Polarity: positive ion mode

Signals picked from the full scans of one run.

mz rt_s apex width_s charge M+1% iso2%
584.607 1059 1.8e1 3 - - -
627.552 1059 1.5e1 4 - - -
562.535 1060 3.2e1 6 - - -
145.992 1060 2.4e1 7 - - -
673.894 1060 1.9e1 6 - - -
773.824 1060 9.1e0 3 - - -
644.606 1060 2.7e1 5 - - -
604.574 1061 3.7e1 9 - - -
638.639 1061 3.5e1 7 - - -
660.632 1061 3.4e1 4 - - -
215.131 1061 2.2e1 7 - - -
673.908 1061 1.5e1 4 - - -
746.775 1061 9.1e0 4 - - -
595.601 1061 2.8e1 6 - - -
540.539 1061 2.7e1 5 - - -
326.882 1061 1.9e1 12 - - -
701.668 1061 1.4e1 3 - - -
732.753 1061 1.3e1 5 - - -
630.770 1061 1.0e1 2 - - -
136.025 1061 1.0e1 8 - - -
609.458 1062 3.2e1 6 - - -
688.675 1062 2.8e1 4 - - -
619.583 1062 2.6e1 4 - - -
577.562 1062 2.4e1 6 - - -
533.473 1062 2.2e1 7 - - -
215.124 1062 1.9e1 5 - - -
584.498 1062 1.5e1 5 - - -
902.751 1062 8.1e0 7 - - -
616.586 1062 3.4e1 5 - - -
581.580 1062 3.4e1 7 - - -
609.467 1062 3.2e1 5 - - -
563.532 1062 2.5e1 4 - - -
669.599 1062 1.5e1 5 - - -
726.661 1062 9.1e0 5 - - -
129.991 1063 2.8e1 7 - - -
663.667 1063 2.1e1 3 - - -
494.465 1063 1.7e1 4 - - -
653.566 1063 1.4e1 4 - - -
624.640 1063 3.7e1 3 - - -
660.647 1063 3.6e1 13 - - -
591.557 1063 3.2e1 7 - - -
689.667 1063 2.0e1 5 - - -
654.611 1063 2.0e1 3 - - -
462.856 1063 1.0e1 4 - - -
632.600 1064 3.5e1 5 - - -
536.528 1064 2.6e1 7 - - -
603.562 1064 2.6e1 5 - - -
599.541 1064 2.4e1 4 - - -
495.456 1064 9.1e0 6 - - -
478.441 1064 7.1e0 4 - - -
510.501 1064 2.8e1 6 - - -
575.521 1064 2.1e1 4 - - -
657.595 1064 1.5e1 4 - - -
558.501 1064 1.1e1 3 - - -
449.354 1064 8.7e0 4 - - -
650.660 1065 3.4e1 6 - - -
607.599 1065 3.2e1 4 - - -
534.493 1065 3.1e1 4 1 52 -
522.505 1065 2.4e1 4 - - -
546.488 1065 1.9e1 3 - - -
561.514 1065 2.5e1 10 - - -
718.738 1065 1.6e1 3 - - -
570.466 1065 1.4e1 3 - - -
670.621 1066 1.9e1 3 - - -
525.534 1066 1.9e1 3 - - -
674.643 1066 2.7e1 5 - - -
217.109 1066 2.2e1 4 - - -
526.530 1066 2.1e1 7 - - -
602.569 1067 2.9e1 8 - - -
638.679 1069 3.7e1 5 - - -
124.958 1070 2.4e1 4 - - -
328.903 1070 2.6e1 4 - - -
516.746 1070 2.4e1 4 - - -
341.808 1072 3.6e1 5 - - -
133.932 1073 3.7e1 4 - - -
528.704 1074 8.1e0 5 - - -
273.899 1074 1.3e1 6 - - -
248.864 1074 7.1e0 4 - - -
529.672 1075 8.1e0 4 - - -
125.971 1075 1.7e1 5 - - -
181.988 1075 9.1e0 5 - - -
395.784 1075 6.1e0 4 - - -
406.781 1076 1.3e1 3 - - -
122.960 1076 7.1e0 3 - - -
478.745 1076 6.1e0 3 - - -
140.962 1076 2.7e1 4 - - -
149.993 1076 8.6e0 4 - - -
110.521 1077 3.7e1 15 - - -
109.021 1077 2.4e1 7 - - -
176.979 1077 1.5e1 3 - - -
125.468 1077 1.2e1 6 - - -
146.973 1078 2.3e1 5 - - -
153.952 1078 2.0e1 4 - - -
138.993 1078 2.6e1 4 - - -
127.458 1078 1.7e1 6 - - -
217.866 1078 1.7e1 4 - - -
148.474 1078 1.5e1 3 - - -
409.797 1078 1.5e1 3 - - -
184.981 1079 3.6e1 9 - - -
117.937 1079 2.6e1 7 - - -
361.796 1079 1.9e1 5 - - -
435.730 1079 1.1e1 4 - - -
100.012 1079 7.9e0 7 - - -
105.953 1079 7.1e0 4 - - -
482.734 1079 6.1e0 5 - - -
522.735 1079 5.1e0 5 - - -
273.897 1079 9.4e0 5 - - -
122.966 1079 8.4e0 9 - - -
201.006 1080 2.9e1 6 - - -
261.882 1080 1.1e1 4 - - -
131.931 1080 1.5e1 5 - - -
480.728 1081 2.8e1 3 - - -
180.993 1081 1.8e1 5 - - -
112.521 1081 8.1e0 5 - - -
102.094 1081 5.1e0 4 - - -
519.734 1082 5.1e0 5 - - -
127.455 1082 1.1e1 7 - - -
588.626 1082 5.1e0 4 - - -
131.974 1083 1.9e1 9 - - -
293.865 1083 1.3e1 4 - - -
480.722 1083 3.6e1 8 - - -
144.987 1084 2.4e1 5 - - -
261.877 1084 1.3e1 8 - - -
276.903 1084 3.2e1 5 - - -
115.974 1084 3.2e1 3 - - -
364.791 1085 1.5e1 4 - - -
136.462 1085 1.1e1 5 - - -
185.920 1085 1.0e1 4 - - -
213.896 1085 7.8e0 4 - - -
124.959 1085 5.4e0 5 - - -
176.973 1085 8.1e0 5 - - -
217.859 1086 1.0e1 8 - - -
151.951 1086 9.1e0 4 - - -
100.010 1086 7.1e0 6 - - -
298.831 1086 4.1e0 4 - - -
285.901 1086 2.1e1 5 - - -
146.970 1086 9.8e0 5 - - -
570.720 1086 8.1e0 6 - - -
452.722 1086 6.1e0 3 - - -
112.016 1087 2.5e1 5 - - -
140.962 1087 2.0e1 6 - - -
146.989 1087 8.1e0 5 - - -
157.974 1087 3.6e0 3 - - -
244.869 1087 3.1e1 9 - - -
262.868 1087 2.0e1 6 - - -
218.878 1087 1.2e1 4 - - -
225.887 1087 7.1e0 2 - - -
453.788 1088 3.2e1 5 - - -
318.799 1088 2.9e1 7 - - -
435.724 1088 1.0e1 4 - - -
365.796 1088 7.1e0 5 - - -
362.819 1088 4.1e0 7 - - -
248.869 1089 1.6e1 5 - - -
358.800 1090 3.8e0 3 - - -
509.730 1090 2.3e1 4 - - -
126.973 1091 1.9e1 9 - - -
101.008 1091 5.1e0 3 - - -
263.871 1091 3.3e1 9 - - -
409.786 1091 7.1e0 4 - - -
165.445 1091 5.1e0 3 - - -
271.906 1092 6.1e0 4 - - -
303.889 1093 2.4e1 6 - - -
156.970 1093 1.8e1 7 - - -
169.977 1093 1.4e1 7 - - -
141.886 1093 6.1e0 3 - - -
125.967 1093 1.1e1 5 - - -
697.608 1093 3.0e0 3 - - -
165.983 1094 8.1e0 7 - - -
141.849 1094 4.9e0 4 - - -
140.994 1094 1.6e1 4 - - -
125.972 1094 1.2e1 6 - - -
276.901 1095 2.1e1 8 - - -
124.962 1095 7.1e0 3 - - -
260.887 1096 1.4e1 5 - - -
102.503 1096 2.0e0 4 - - -
271.885 1096 6.1e0 4 - - -
109.971 1096 5.1e0 4 - - -
373.772 1096 2.0e0 5 - - -
114.970 1097 3.7e1 8 - - -
117.937 1097 2.3e1 7 - - -
319.790 1097 3.0e0 3 - - -
670.588 1097 2.0e0 4 - - -
111.021 1098 2.3e1 11 - - -
414.743 1098 1.0e1 13 - - -
481.742 1098 6.1e0 4 - - -
149.952 1099 1.5e1 8 - - -
512.822 1099 1.2e1 5 - - -
140.952 1099 6.7e0 3 - - -
169.981 1099 6.1e0 5 - - -
235.870 1099 8.1e0 4 - - -
176.972 1099 7.1e0 7 - - -
359.827 1099 4.1e0 2 - - -
182.961 1100 1.9e1 4 - - -
115.352 1100 2.0e0 4 - - -
115.968 1101 2.7e1 6 - - -
158.003 1101 8.5e0 6 - - -
102.095 1101 5.1e0 3 - - -
297.091 1101 3.0e0 5 - - -
184.991 1101 8.1e0 4 - - -
101.965 1101 6.1e0 7 - - -
